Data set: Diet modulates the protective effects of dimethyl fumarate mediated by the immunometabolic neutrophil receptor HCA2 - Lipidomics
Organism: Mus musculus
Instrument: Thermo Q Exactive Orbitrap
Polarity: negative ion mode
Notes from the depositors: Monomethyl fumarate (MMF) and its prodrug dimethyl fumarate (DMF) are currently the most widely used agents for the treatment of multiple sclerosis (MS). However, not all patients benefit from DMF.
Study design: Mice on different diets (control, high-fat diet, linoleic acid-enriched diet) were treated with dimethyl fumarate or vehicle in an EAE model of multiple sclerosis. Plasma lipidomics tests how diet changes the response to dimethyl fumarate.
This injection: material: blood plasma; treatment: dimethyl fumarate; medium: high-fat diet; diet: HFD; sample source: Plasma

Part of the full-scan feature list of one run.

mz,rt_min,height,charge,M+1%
2703.819,13.06,1.6e5,1,83
1237.815,13.06,1.6e5,-,-
2634.821,13.06,1.5e5,1,155
872.650,13.06,1.5e5,1,67
1838.201,13.06,1.3e5,-,-
1005.655,13.06,1.2e5,-,-
886.601,13.06,1.0e5,-,-
1906.186,13.06,9.9e4,1,100
1098.542,13.06,9.7e4,-,-
944.620,13.06,8.3e4,-,-
1814.142,13.06,8.0e4,-,-
1797.229,13.06,7.4e4,-,-
1127.611,13.12,6.0e5,1,57
1195.600,13.12,3.8e5,1,64
1050.590,13.12,2.1e5,1,53
958.558,13.12,2.0e5,1,48
913.621,13.12,1.8e5,-,-
1983.203,13.12,1.7e5,1,131
1118.576,13.12,1.7e5,1,52
786.603,13.12,1.7e5,1,40
1053.560,13.12,1.5e5,1,46
1331.572,13.12,1.4e5,1,52
940.638,13.12,1.3e5,-,-
985.574,13.12,1.2e5,1,54
981.606,13.12,1.2e5,-,-
2028.130,13.12,1.1e5,1,140
2051.188,13.12,1.1e5,1,126
1121.546,13.12,1.0e5,1,44
1049.593,13.12,9.6e4,-,-
1073.637,13.12,9.1e4,-,-
1008.626,13.12,8.1e4,-,-
1144.599,13.12,6.3e4,-,-
1166.527,13.12,5.7e4,-,-
1172.546,13.17,6.3e5,1,48
1240.533,13.17,3.7e5,1,53
1308.521,13.17,2.4e5,1,53
1263.586,13.17,2.1e5,1,67
982.692,13.17,1.6e5,1,54
1026.544,13.17,1.5e5,1,70
1186.565,13.17,1.5e5,1,57
1094.528,13.17,1.3e5,-,-
976.629,13.17,1.2e5,-,-
1376.507,13.17,1.2e5,1,60
1162.515,13.17,1.1e5,-,-
1254.554,13.17,8.8e4,-,-
1399.561,13.17,7.1e4,-,-
1444.498,13.17,7.1e4,-,-
1322.542,13.17,7.0e4,-,-
1189.532,13.17,5.6e4,-,-
826.645,13.23,5.7e5,1,51
780.638,13.23,3.3e5,1,55
1165.796,13.23,2.1e5,1,73
718.542,13.23,1.7e5,-,-
764.527,13.23,1.1e5,-,-
1212.586,13.23,5.6e4,-,-
1851.200,13.23,5.6e4,-,-
990.571,13.23,5.3e4,-,-
860.584,13.27,6.1e5,1,61
1211.803,13.27,3.6e5,1,64
1548.878,13.27,2.2e5,1,90
709.554,13.27,1.4e5,-,-
1279.789,13.27,9.1e4,-,-
1821.215,13.27,8.3e4,1,83
1647.240,13.27,7.8e4,-,-
786.526,13.27,6.5e4,-,-
866.631,13.33,7.8e5,1,52
844.550,13.33,7.0e5,1,48
950.614,13.33,5.0e5,1,56
798.605,13.33,4.8e5,-,-
864.537,13.33,4.2e5,1,43
912.538,13.33,3.3e5,1,52
1018.602,13.33,3.1e5,1,54
932.526,13.33,2.9e5,1,49
980.526,13.33,2.5e5,1,49
822.609,13.33,2.1e5,1,40
1048.514,13.33,1.8e5,1,43
1000.512,13.33,1.8e5,1,48
1154.577,13.33,1.4e5,1,53
819.619,13.33,1.3e5,-,-
1068.500,13.33,1.3e5,-,-
911.653,13.33,1.1e5,-,-
1753.234,13.33,1.1e5,1,76
996.608,13.33,1.0e5,-,-
934.618,13.33,1.0e5,1,70
1222.563,13.33,1.0e5,1,64
767.610,13.33,9.6e4,-,-
1023.582,13.33,8.2e4,-,-
1889.201,13.33,7.1e4,1,93
1136.488,13.33,6.7e4,-,-
966.699,13.33,6.6e4,-,-
857.613,13.33,5.7e4,-,-
1390.533,13.33,4.6e4,-,-
1957.198,13.33,4.4e4,-,-
1640.310,13.33,4.3e4,-,-
1033.610,13.39,6.7e5,1,57
1101.598,13.39,5.0e5,1,54
1169.586,13.39,3.0e5,1,61
1237.572,13.39,2.5e5,1,45
1086.589,13.39,1.7e5,1,71
1305.561,13.39,1.5e5,1,56
1116.501,13.39,1.0e5,-,-
1047.627,13.39,9.3e4,-,-
955.592,13.39,9.2e4,-,-
1373.548,13.39,9.0e4,1,53
748.532,13.39,8.9e4,1,55
843.667,13.39,8.5e4,-,-
887.605,13.39,8.4e4,-,-
1115.616,13.39,7.3e4,-,-
1091.568,13.39,6.9e4,-,-
1441.535,13.39,6.8e4,-,-
1290.551,13.39,5.7e4,-,-
1159.558,13.39,5.4e4,-,-
294.180,13.39,3.9e4,-,-
812.547,13.45,5.2e5,1,51
880.534,13.45,2.8e5,1,47
948.522,13.45,2.2e5,1,54
1016.510,13.45,1.5e5,-,-
1084.496,13.45,1.0e5,1,58
1152.485,13.45,6.8e4,-,-
635.507,13.45,4.5e4,-,-
649.543,13.45,4.4e4,-,-
786.649,13.45,4.3e4,-,-
1468.895,13.49,7.8e5,1,87
824.622,13.49,1.4e5,1,66
934.661,13.49,1.2e5,1,60
838.601,13.53,5.8e5,1,49
1456.894,13.53,3.8e5,1,76
722.517,13.53,3.0e5,1,49
940.685,13.53,2.1e5,1,57
790.576,13.53,1.4e5,1,51
906.589,13.53,1.2e5,1,44
1536.881,13.53,1.1e5,1,98
1524.882,13.53,7.6e4,1,67
1008.674,13.53,6.4e4,1,63
974.576,13.53,6.2e4,1,66
936.636,13.53,5.4e4,1,77
1042.566,13.53,5.2e4,1,64
1605.873,13.53,4.9e4,-,-
910.618,13.53,4.2e4,-,-
1110.551,13.53,3.9e4,-,-
842.633,13.56,6.9e5,1,51
869.651,13.56,6.5e5,1,38
920.649,13.56,4.9e5,1,57
868.648,13.56,3.9e5,-,-
1494.911,13.56,2.7e5,1,88
896.688,13.56,2.0e5,1,53
1381.863,13.56,2.0e5,1,82
988.637,13.56,1.2e5,1,56
1449.852,13.56,1.0e5,1,79
1100.841,13.56,8.1e4,1,87
1056.626,13.56,4.0e4,-,-
894.665,13.60,1.5e5,1,62
529.465,13.60,1.4e5,1,36
1004.625,13.60,4.7e4,1,66
1562.897,13.60,4.5e4,1,87
866.677,13.60,4.3e4,-,-
786.570,13.64,1.7e5,1,45
916.650,13.64,1.1e5,-,-
612.560,13.64,6.7e4,-,-
566.554,13.64,4.9e4,-,-
738.892,13.64,4.2e4,-,-
848.599,13.67,5.1e4,-,-
994.603,13.71,7.1e5,1,52
1062.591,13.71,5.2e5,1,54
764.564,13.71,3.0e5,1,49
1198.566,13.71,3.0e5,1,58
1034.741,13.71,1.1e5,1,61
1470.513,13.71,7.5e4,1,66
984.575,13.71,6.5e4,-,-
1538.501,13.71,6.5e4,1,55
1188.532,13.71,6.0e4,-,-
1280.569,13.71,5.9e4,1,61
792.864,13.71,5.6e4,-,-
1212.584,13.71,5.6e4,1,70
832.554,13.71,5.3e4,-,-
916.585,13.71,5.3e4,-,-
1283.542,13.71,5.0e4,1,73
1066.566,13.71,5.0e4,1,74
988.735,13.71,4.6e4,-,-
1324.507,13.71,4.6e4,1,77
1134.553,13.71,3.9e4,-,-
862.601,13.75,6.0e5,1,51
609.560,13.75,4.2e5,1,38
1130.578,13.75,3.8e5,1,59
799.609,13.75,2.2e5,1,24
1266.551,13.75,2.2e5,1,61
794.575,13.75,1.7e5,1,44
563.555,13.75,1.6e5,1,44
896.642,13.75,1.6e5,-,-
626.551,13.75,1.5e5,1,36
1334.539,13.75,1.5e5,1,61
930.589,13.75,1.2e5,1,52
1402.526,13.75,1.1e5,1,62
599.532,13.75,7.7e4,-,-
998.578,13.75,7.7e4,1,56
805.648,13.75,7.3e4,-,-
1052.563,13.75,7.2e4,-,-
854.633,13.75,7.0e4,-,-
1120.548,13.75,6.8e4,-,-
1147.567,13.75,6.4e4,1,52
1079.581,13.75,6.1e4,1,70
875.620,13.75,5.6e4,1,53
1011.596,13.75,4.9e4,1,62
1215.555,13.75,4.9e4,1,71
1256.520,13.75,4.4e4,-,-
1348.557,13.75,4.3e4,-,-
964.629,13.75,4.2e4,-,-
873.642,13.75,3.9e4,-,-
888.627,13.78,4.9e4,-,-
875.690,13.83,5.2e5,1,56
943.677,13.83,1.0e5,1,76
1355.847,13.83,9.2e4,1,76
1387.566,13.83,8.3e4,1,66
958.621,13.83,8.1e4,1,54
1011.665,13.83,7.0e4,-,-
815.667,13.83,5.7e4,-,-
1079.651,13.83,5.2e4,-,-
783.642,13.87,7.7e5,1,52
780.639,13.87,7.5e5,1,48
890.633,13.87,4.7e5,1,55
1047.627,13.87,4.3e5,1,61
1115.614,13.87,3.1e5,1,61
904.573,13.87,2.6e5,1,60
816.617,13.87,2.3e5,1,47
1183.602,13.87,2.2e5,1,57
1251.589,13.87,1.6e5,1,76
972.560,13.87,1.4e5,1,51
894.627,13.87,1.4e5,1,47
1040.549,13.87,1.0e5,1,64
1319.577,13.87,9.6e4,1,69
636.597,13.87,7.3e4,-,-
1108.536,13.87,6.8e4,-,-
1456.557,13.87,4.3e4,-,-
1026.608,13.87,4.1e4,-,-
1176.525,13.87,4.0e4,-,-
979.639,13.91,6.5e5,1,55
666.512,13.91,5.4e5,1,44
1672.858,13.91,3.8e5,1,98
754.579,13.91,3.4e5,1,54
1469.396,13.91,2.5e5,-,-
1503.389,13.91,1.7e5,2,94
1571.375,13.91,1.6e5,-,-
1571.880,13.91,1.4e5,-,-
925.668,13.91,1.3e5,1,47
1605.370,13.91,1.2e5,-,-
1646.980,13.91,1.1e5,1,117
926.918,13.91,1.1e5,2,84
932.709,13.91,1.1e5,-,-
960.912,13.91,1.1e5,2,79
993.655,13.91,9.4e4,-,-
892.924,13.91,9.0e4,2,88
1129.629,13.91,8.7e4,1,47
1808.834,13.91,7.4e4,1,91
822.569,13.91,6.9e4,-,-
762.569,13.91,6.8e4,-,-
1510.903,13.91,6.8e4,1,93
1618.884,13.91,6.6e4,1,88
994.906,13.91,6.6e4,2,81
1387.872,13.91,6.5e4,1,75
1686.879,13.91,5.9e4,1,76
2268.543,13.91,5.7e4,-,-
1037.598,13.91,5.2e4,-,-
1265.605,13.91,5.1e4,-,-
367.225,13.91,4.6e4,-,-
1595.845,13.91,4.5e4,-,-
970.617,13.91,3.9e4,-,-
857.679,13.95,5.0e5,1,53
610.581,13.95,4.6e5,1,39
1008.724,13.95,3.3e5,1,59
656.587,13.95,3.3e5,1,40
956.670,13.95,2.5e5,1,55
878.653,13.95,2.3e5,1,51
905.673,13.95,1.8e5,1,56
1537.383,13.95,1.7e5,-,-
1740.846,13.95,1.6e5,1,101
962.720,13.95,1.5e5,1,62
1550.896,13.95,1.0e5,1,80
1076.712,13.95,8.7e4,1,63
1061.642,13.95,8.2e4,1,55
673.576,13.95,7.5e4,-,-
698.517,13.95,7.2e4,-,-
736.569,13.95,7.2e4,-,-
646.557,13.95,7.2e4,-,-
1197.620,13.95,6.5e4,-,-
1024.660,13.95,6.5e4,-,-
797.657,13.95,5.6e4,1,56
1028.901,13.95,4.9e4,2,123
1876.821,13.95,4.8e4,-,-
1452.900,14.00,1.7e5,1,100
624.560,14.00,6.4e4,-,-
724.533,14.00,5.9e4,-,-
735.504,14.00,5.6e4,-,-
578.555,14.00,4.5e4,-,-
750.548,14.00,4.2e4,-,-
1219.809,14.05,5.6e4,1,71
828.597,14.09,5.2e5,1,46
846.568,14.09,5.1e5,1,51
1500.921,14.09,4.1e5,1,79
849.675,14.09,3.9e5,1,51
820.612,14.09,3.1e5,1,52
914.556,14.09,2.7e5,1,53
788.585,14.09,2.5e5,1,52
982.544,14.09,2.4e5,1,51
864.616,14.09,1.8e5,1,49
1050.532,14.09,1.7e5,1,56
1118.519,14.09,1.3e5,1,50
896.585,14.09,1.0e5,1,51
740.564,14.09,6.8e4,-,-
1254.491,14.09,6.6e4,-,-
964.572,14.09,6.6e4,1,60
790.545,14.09,5.6e4,-,-
985.650,14.09,5.3e4,1,71
789.651,14.09,5.2e4,-,-
1568.909,14.09,5.2e4,1,84
1032.562,14.09,5.1e4,1,71
888.600,14.09,4.8e4,-,-
856.572,14.09,4.1e4,1,49
1053.639,14.09,3.9e4,1,75
869.650,14.13,3.3e5,1,29
918.664,14.13,1.4e5,1,47
873.677,14.13,1.4e5,1,56
917.661,14.13,7.8e4,-,-
1186.505,14.13,7.8e4,1,65
937.636,14.13,6.1e4,-,-
808.626,14.13,5.4e4,1,39
902.556,14.13,4.1e4,-,-
970.544,14.13,4.0e4,-,-
862.668,14.16,5.2e5,1,51
757.626,14.16,3.6e5,1,45
766.579,14.16,3.5e5,1,47
953.625,14.16,3.0e5,1,50
1021.613,14.16,2.2e5,1,52
1089.600,14.16,1.8e5,1,57
930.656,14.16,1.7e5,1,45
852.637,14.16,1.6e5,1,41
1157.588,14.16,1.2e5,1,57
1265.815,14.16,1.2e5,1,71
1225.576,14.16,9.8e4,1,52
834.568,14.16,8.6e4,1,46
1293.564,14.16,6.9e4,1,53
752.564,14.16,6.4e4,-,-
998.646,14.16,5.6e4,-,-
1140.598,14.16,4.4e4,-,-
1429.542,14.16,4.0e4,1,75
885.638,14.20,4.5e5,1,54
662.613,14.20,1.0e5,1,52
708.619,14.20,9.2e4,1,51
812.585,14.24,2.8e5,1,58
880.573,14.24,6.2e4,1,39
1361.554,14.24,5.4e4,1,71
1178.784,14.24,5.2e4,-,-
870.568,14.29,7.5e5,1,53
938.556,14.29,3.9e5,1,56
1006.543,14.29,3.3e5,1,60
908.644,14.29,2.8e5,1,58
1074.530,14.29,2.5e5,1,56
1142.518,14.29,1.8e5,1,58
914.616,14.29,1.8e5,1,52
1193.795,14.29,1.5e5,1,72
1210.505,14.29,1.4e5,1,52
869.681,14.29,1.4e5,1,71
1278.491,14.29,9.9e4,1,73
1050.590,14.29,9.5e4,1,52
786.606,14.29,8.8e4,1,50
1147.787,14.29,8.7e4,1,59
1118.578,14.29,8.2e4,1,51
1346.478,14.29,7.3e4,1,73
1186.565,14.29,6.1e4,1,61
1414.464,14.29,5.0e4,1,75
860.540,14.29,4.7e4,-,-
892.648,14.31,7.7e5,1,56
906.589,14.31,3.1e5,1,53
974.576,14.31,1.9e5,1,48
1042.564,14.31,1.4e5,1,62
982.603,14.31,1.3e5,1,51
1046.635,14.31,1.2e5,-,-
1110.551,14.31,1.0e5,1,56
1096.612,14.31,6.8e4,1,67
1182.609,14.31,6.4e4,-,-
1246.527,14.31,4.7e4,1,77
1164.600,14.31,4.6e4,1,67
937.674,14.31,4.5e4,1,54
1232.587,14.31,4.3e4,-,-
1254.553,14.31,4.3e4,1,59
1314.515,14.31,4.0e4,-,-
996.516,14.31,3.9e4,-,-
840.661,14.34,5.2e5,1,57
794.656,14.34,2.5e5,1,50
978.647,14.34,1.7e5,-,-
875.691,14.34,1.5e5,-,-
960.636,14.34,1.4e5,1,62
1114.622,14.34,8.6e4,-,-
1028.625,14.34,8.4e4,1,60
1178.540,14.34,7.9e4,1,56
966.701,14.34,7.0e4,1,62
748.533,14.34,6.9e4,1,46
922.656,14.34,5.7e4,-,-
976.634,14.34,5.0e4,1,68
921.683,14.34,3.9e4,-,-
1386.570,14.34,3.9e4,-,-
